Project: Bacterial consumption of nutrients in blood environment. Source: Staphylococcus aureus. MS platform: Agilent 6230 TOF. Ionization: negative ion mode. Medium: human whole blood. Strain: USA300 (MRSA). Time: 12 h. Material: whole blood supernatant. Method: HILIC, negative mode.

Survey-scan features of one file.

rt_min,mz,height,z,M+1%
16.13,544.834,6.7e3,-,-
16.15,1022.564,7.5e3,-,-
16.15,252.936,6.4e3,-,-
16.15,498.843,6.4e3,-,-
16.18,400.897,6.5e3,-,-
16.20,388.885,9.4e3,-,-
16.20,143.983,6.1e3,-,-
16.20,526.825,5.9e3,-,-
16.22,368.900,1.1e4,-,-
16.22,438.878,9.8e3,-,-
16.22,160.973,9.6e3,-,-
16.22,362.931,9.2e3,-,-
16.22,376.905,8.0e3,-,-
16.22,440.881,7.2e3,-,-
16.22,500.852,7.2e3,-,-
16.22,236.949,6.8e3,-,-
16.22,456.868,6.6e3,-,-
16.22,482.855,5.9e3,-,-
16.23,362.880,1.4e4,-,-
16.25,308.923,8.5e3,-,-
16.25,532.832,6.9e3,-,-
16.25,443.901,6.0e3,-,-
16.25,476.853,5.8e3,-,-
16.27,398.902,8.0e3,-,-
16.27,313.928,7.5e3,-,-
16.28,128.969,1.6e4,-,-
16.28,524.832,7.0e3,-,-
16.30,352.914,8.0e3,-,-
16.30,231.955,7.5e3,-,-
16.30,566.852,7.2e3,-,-
16.30,407.900,6.5e3,-,-
16.32,209.956,1.8e4,-,-
16.32,196.950,1.2e4,-,-
16.32,258.921,9.0e3,-,-
16.32,312.907,8.7e3,-,-
16.32,252.936,7.7e3,-,-
16.32,354.917,7.4e3,-,-
16.33,464.846,7.2e3,-,-
16.35,111.867,1.1e4,-,-
16.35,281.005,1.1e4,-,-
16.35,1022.588,8.1e3,-,-
16.37,90.131,1.4e4,-,-
16.37,338.903,7.2e3,-,-
16.37,656.870,6.6e3,-,-
16.37,434.869,6.1e3,-,-
16.37,470.864,5.8e3,-,-
16.38,1035.799,8.8e3,-,-
16.38,446.872,6.4e3,-,-
16.40,346.908,1.0e4,-,-
16.40,530.824,6.4e3,-,-
16.42,212.956,1.1e4,-,-
16.42,190.931,8.2e3,-,-
16.42,137.007,7.3e3,-,-
16.42,236.943,6.7e3,-,-
16.42,582.836,5.9e3,-,-
16.43,454.853,7.3e3,-,-
16.45,460.866,6.9e3,-,-
16.47,352.918,7.8e3,-,-
16.47,550.855,7.6e3,-,-
16.47,322.924,6.9e3,-,-
16.48,466.872,7.7e3,-,-
16.48,318.931,6.9e3,-,-
16.50,436.877,6.4e3,-,-
16.52,354.920,7.8e3,-,-
16.52,235.032,6.0e3,-,-
16.55,346.911,1.0e4,-,-
16.57,484.870,7.9e3,-,-
16.57,530.831,5.9e3,-,-
16.58,444.887,8.6e3,-,-
16.58,448.863,6.0e3,-,-
16.58,360.894,5.9e3,-,-
16.60,506.863,7.9e3,-,-
16.60,490.876,7.1e3,-,-
16.60,446.870,6.3e3,-,-
16.62,312.907,8.2e3,-,-
16.62,482.860,6.3e3,-,-
16.63,90.137,1.5e4,-,-
16.63,111.870,1.2e4,-,-
16.65,362.888,1.4e4,-,-
16.65,566.852,7.9e3,-,-
16.67,155.004,3.2e4,-,-
16.67,322.920,7.8e3,-,-
16.67,136.863,7.1e3,-,-
16.68,440.878,8.4e3,-,-
16.70,209.957,1.8e4,-,-
16.70,470.869,6.9e3,-,-
16.72,530.826,6.1e3,-,-
16.73,368.902,1.0e4,-,-
16.73,446.873,6.4e3,-,-
16.75,250.961,1.2e4,-,-
16.75,452.862,6.3e3,-,-
16.75,544.835,6.2e3,-,-
16.77,90.131,1.5e4,-,-
16.77,474.875,6.8e3,-,-
16.77,512.824,5.9e3,-,-
16.78,528.840,6.5e3,-,-
16.80,490.868,6.9e3,-,-
16.82,438.882,9.0e3,-,-
16.82,294.946,7.9e3,-,-
16.82,252.939,6.6e3,-,-
16.82,514.838,6.4e3,-,-
16.82,318.928,6.4e3,-,-
16.83,212.958,1.2e4,-,-
16.83,498.839,5.9e3,-,-
16.85,1021.626,1.1e4,-,-
16.87,294.896,8.7e3,-,-
16.87,444.883,6.9e3,-,-
16.87,454.859,6.3e3,-,-
16.88,281.005,1.2e4,-,-
16.88,284.942,7.6e3,-,-
16.88,190.930,7.0e3,-,-
16.90,111.866,1.2e4,-,-
16.90,422.862,6.4e3,-,-
16.92,1037.999,9.7e3,-,-
16.92,582.837,5.8e3,-,-
16.93,424.889,6.5e3,-,-
16.93,315.926,6.0e3,-,-
16.95,456.873,6.3e3,-,-
16.95,524.830,6.2e3,-,-
16.95,214.025,5.9e3,-,-
16.97,212.959,1.3e4,-,-
16.97,470.867,7.2e3,-,-
16.98,209.956,1.8e4,-,-
16.98,205.960,7.7e3,-,-
16.98,252.936,7.0e3,-,-
16.98,236.946,6.8e3,-,-
16.98,470.862,6.1e3,-,-
17.00,1035.788,7.7e3,-,-
17.00,395.918,6.9e3,-,-
17.00,436.878,6.5e3,-,-
17.02,550.863,8.4e3,-,-
17.03,335.930,6.2e3,-,-
17.05,474.872,7.1e3,-,-
17.07,1038.022,7.9e3,-,-
17.07,486.866,7.5e3,-,-
17.08,196.948,1.1e4,-,-
17.08,190.929,6.9e3,-,-
17.08,505.878,5.9e3,-,-
17.10,290.936,1.2e4,-,-
17.10,354.922,8.0e3,-,-
17.10,454.861,7.2e3,-,-
17.13,362.932,9.0e3,-,-
17.13,474.876,7.1e3,-,-
17.15,436.873,6.8e3,-,-
17.17,522.831,8.4e3,-,-
17.17,407.900,6.4e3,-,-
17.18,250.963,1.2e4,-,-
17.18,252.932,6.6e3,-,-
17.18,116.957,6.0e3,-,-
17.20,195.938,6.7e3,-,-
17.22,484.872,7.6e3,-,-
17.22,116.927,6.0e3,-,-
17.23,90.137,1.4e4,-,-
17.23,1021.635,1.2e4,-,-
17.23,284.944,7.1e3,-,-
17.23,322.917,6.9e3,-,-
17.25,212.955,1.2e4,-,-
17.25,566.857,8.8e3,-,-
17.25,276.924,7.1e3,-,-
17.25,446.876,6.7e3,-,-
17.25,462.854,6.0e3,-,-
17.25,400.894,5.9e3,-,-
17.25,450.861,5.9e3,-,-
17.27,155.006,3.0e4,-,-
17.27,352.913,7.9e3,-,-
17.27,512.827,6.0e3,-,-
17.27,482.861,5.8e3,-,-
17.28,137.007,8.3e3,-,-
17.28,190.930,8.2e3,-,-
17.30,500.856,6.8e3,-,-
17.32,317.940,8.2e3,-,-
17.32,294.945,6.9e3,-,-
17.33,90.131,1.5e4,-,-
17.33,236.949,6.4e3,-,-
17.37,438.884,8.7e3,-,-
17.37,335.930,6.4e3,-,-
17.38,240.932,1.0e4,-,-
17.40,362.889,1.4e4,-,-
17.40,490.874,7.8e3,-,-
17.42,283.003,1.1e4,-,-
17.42,506.866,7.9e3,-,-
17.42,374.905,7.1e3,-,-
17.43,440.879,8.8e3,-,-
17.43,322.921,7.9e3,-,-
17.43,505.876,5.9e3,-,-
17.47,446.875,6.1e3,-,-
17.48,362.882,1.5e4,-,-
17.48,289.937,7.8e3,-,-
17.48,452.860,7.0e3,-,-
17.50,1022.559,8.2e3,-,-
17.50,506.861,7.0e3,-,-
17.50,217.018,5.8e3,-,-
17.52,514.843,5.8e3,-,-
17.53,460.867,7.9e3,-,-
17.53,436.873,6.4e3,-,-
17.53,276.926,5.9e3,-,-
17.55,354.916,7.5e3,-,-
17.55,582.840,6.1e3,-,-
17.55,454.855,6.0e3,-,-
17.55,358.904,6.0e3,-,-
17.57,206.959,7.6e3,-,-
17.57,466.872,7.3e3,-,-
17.57,530.824,6.2e3,-,-
17.57,544.836,6.0e3,-,-
17.58,212.959,1.3e4,-,-
17.58,290.999,6.8e3,-,-
17.58,206.962,6.2e3,-,-
17.60,155.004,3.0e4,-,-
17.60,190.932,6.9e3,-,-
17.60,236.949,6.6e3,-,-
17.60,133.953,6.0e3,-,-
17.62,195.939,7.1e3,-,-
17.62,1035.800,6.5e3,-,-
17.63,438.879,1.0e4,-,-
17.63,396.908,6.9e3,-,-
17.63,534.851,6.0e3,-,-
17.65,128.972,1.4e4,-,-
17.65,470.869,7.3e3,-,-
17.65,528.835,6.0e3,-,-
17.68,116.956,7.2e3,-,-
17.68,205.962,6.4e3,-,-
17.70,258.921,8.7e3,-,-
17.70,374.907,8.7e3,-,-
17.70,443.896,5.8e3,-,-
17.72,231.956,6.6e3,-,-
17.73,1035.793,8.1e3,-,-
17.73,157.008,7.5e3,-,-
17.75,196.946,1.0e4,-,-
17.75,198.964,9.1e3,-,-
17.75,462.850,7.4e3,-,-
17.77,212.957,1.4e4,-,-
17.77,522.832,8.2e3,-,-
17.77,294.927,8.0e3,-,-
17.77,506.864,7.6e3,-,-
17.77,236.945,6.8e3,-,-
17.77,424.889,6.7e3,-,-
17.77,528.846,6.6e3,-,-
17.77,422.861,6.6e3,-,-
17.77,190.936,6.5e3,-,-
17.78,155.007,2.8e4,-,-
17.78,354.920,7.5e3,-,-
17.78,360.888,7.3e3,-,-
17.82,550.863,1.1e4,-,-
17.83,252.930,6.2e3,-,-
17.83,235.033,5.9e3,-,-
17.85,196.950,1.0e4,-,-
17.85,308.924,8.1e3,-,-
17.85,326.907,6.7e3,-,-
17.87,454.858,6.2e3,-,-
17.87,214.024,5.8e3,-,-
17.88,456.876,6.6e3,-,-
17.92,566.860,1.0e4,-,-
17.93,196.945,1.1e4,-,-
17.93,318.931,8.3e3,-,-
17.93,396.911,8.1e3,-,-
17.95,252.934,7.8e3,-,-
17.95,434.868,6.1e3,-,-
17.95,290.998,5.8e3,-,-
17.97,362.932,9.2e3,-,-
17.97,444.889,8.4e3,-,-
17.97,484.868,6.7e3,-,-
17.97,524.832,5.8e3,-,-
17.98,111.863,1.2e4,-,-
17.98,289.941,8.6e3,-,-
18.00,362.882,1.5e4,1,26
18.00,175.966,8.1e3,-,-
18.00,530.830,7.0e3,-,-
18.00,456.873,6.6e3,-,-
18.02,294.920,7.1e3,-,-
18.03,209.956,1.8e4,-,-
18.05,195.939,8.2e3,-,-
18.05,436.877,7.6e3,-,-
18.05,582.848,6.5e3,-,-
18.07,474.879,7.4e3,-,-
18.07,448.859,6.3e3,-,-
18.10,258.924,7.6e3,-,-
18.10,190.935,6.8e3,-,-
18.12,360.895,6.8e3,-,-
18.12,322.919,6.7e3,-,-
18.12,502.848,5.9e3,-,-
18.13,362.887,1.6e4,-,-
18.13,444.883,8.1e3,-,-
18.13,452.858,7.1e3,1,44
18.15,486.866,8.1e3,-,-
18.15,206.959,7.8e3,-,-
18.15,276.924,7.5e3,-,-
18.17,234.920,7.7e3,-,-
18.17,470.873,7.3e3,-,-
18.18,212.956,1.3e4,-,-
18.18,490.876,9.0e3,-,-
18.18,506.866,8.5e3,-,-
18.18,398.904,7.9e3,-,-
18.20,362.931,9.1e3,-,-
18.22,155.004,2.8e4,-,-
18.22,240.931,1.1e4,-,-
18.22,505.879,6.5e3,-,-
18.22,464.844,6.5e3,-,-
18.23,250.962,1.1e4,-,-
18.23,414.887,8.4e3,-,-
18.23,482.854,6.0e3,-,-
18.25,476.856,5.9e3,-,-
18.27,490.871,8.6e3,-,-
18.27,137.007,7.5e3,-,-
18.27,422.859,6.6e3,-,-
18.28,1038.003,8.1e3,-,-
18.28,318.926,7.1e3,-,-
18.28,514.843,5.9e3,-,-
18.30,454.862,6.9e3,-,-
18.32,490.880,7.5e3,-,-
18.32,436.880,7.1e3,-,-
18.33,252.937,7.4e3,-,-
18.33,284.942,6.8e3,-,-
18.33,462.846,5.8e3,-,-
18.35,358.906,6.3e3,-,-
18.37,209.955,1.6e4,-,-
18.37,276.921,7.4e3,-,-
18.37,460.858,5.8e3,-,-
18.38,209.933,1.8e4,-,-
18.38,362.882,1.6e4,1,25
18.38,438.881,1.1e4,-,-
18.38,190.931,6.8e3,-,-
18.38,175.967,6.3e3,-,-
18.42,209.969,1.8e4,-,-
18.42,1021.629,1.2e4,-,-
18.42,338.902,6.7e3,-,-
18.42,452.858,6.7e3,-,-
18.45,308.923,8.4e3,-,-
18.45,456.879,7.2e3,-,-
18.45,290.999,5.8e3,-,-
18.47,289.940,9.2e3,-,-
18.47,190.936,6.2e3,-,-
18.48,234.918,9.1e3,-,-
18.48,175.964,8.2e3,-,-
18.50,322.922,7.7e3,-,-
18.50,252.934,6.9e3,-,-
18.52,290.932,9.8e3,-,-
18.52,514.858,6.6e3,-,-
18.53,462.851,7.3e3,-,-
18.55,155.007,2.8e4,-,-
18.55,486.863,7.6e3,-,-
18.57,155.004,2.7e4,-,-
18.57,294.897,8.4e3,-,-
18.57,486.869,7.0e3,-,-
18.58,368.902,1.2e4,-,-
18.58,306.925,9.5e3,-,-
18.58,474.881,7.7e3,-,-
18.58,195.939,6.6e3,-,-
18.60,90.129,1.4e4,-,-
18.60,506.870,9.1e3,-,-
18.60,374.903,6.4e3,-,-
18.60,498.841,5.9e3,-,-
18.60,518.830,5.8e3,-,-
18.62,354.921,8.2e3,-,-
18.62,205.960,7.3e3,-,-
18.63,1037.998,9.4e3,-,-
18.63,335.928,6.9e3,-,-
18.65,262.930,1.0e4,-,-
18.65,534.861,6.5e3,-,-
18.65,505.881,5.9e3,-,-
18.67,290.938,1.2e4,-,-
18.67,438.883,9.6e3,-,-
18.67,396.913,8.1e3,-,-
18.67,360.889,7.5e3,-,-
18.67,236.947,6.3e3,-,-
18.67,290.997,6.3e3,-,-
18.67,482.862,5.9e3,-,-
18.68,232.924,2.8e4,-,-
18.68,318.932,8.6e3,-,-
18.68,358.902,6.2e3,-,-
18.70,111.860,1.2e4,-,-
18.70,522.826,7.9e3,-,-
18.70,466.867,7.1e3,-,-
18.70,456.872,6.0e3,-,-
18.72,522.832,8.1e3,-,-
18.72,446.878,6.8e3,-,-
18.73,312.907,8.1e3,-,-
18.73,284.948,7.4e3,-,-
18.73,460.869,6.9e3,-,-
18.75,206.961,7.1e3,-,-
18.75,470.869,7.1e3,-,-
18.77,532.833,7.8e3,-,-
18.77,456.881,6.8e3,-,-
18.77,505.878,5.8e3,-,-
18.82,195.937,6.8e3,-,-
18.82,484.876,6.5e3,-,-
18.82,443.899,6.4e3,-,-
18.83,374.907,8.4e3,-,-
18.83,582.842,6.9e3,-,-
18.83,484.869,6.7e3,-,-
18.85,209.955,1.7e4,-,-
18.85,211.959,9.3e3,-,-
18.85,398.903,6.7e3,-,-
18.87,290.931,9.4e3,-,-
18.87,530.829,6.8e3,-,-
18.87,524.828,6.2e3,-,-
18.88,368.899,1.3e4,-,-
18.88,128.974,1.3e4,-,-
18.88,354.924,8.6e3,-,-
18.88,284.944,7.3e3,-,-
18.88,422.860,6.3e3,-,-
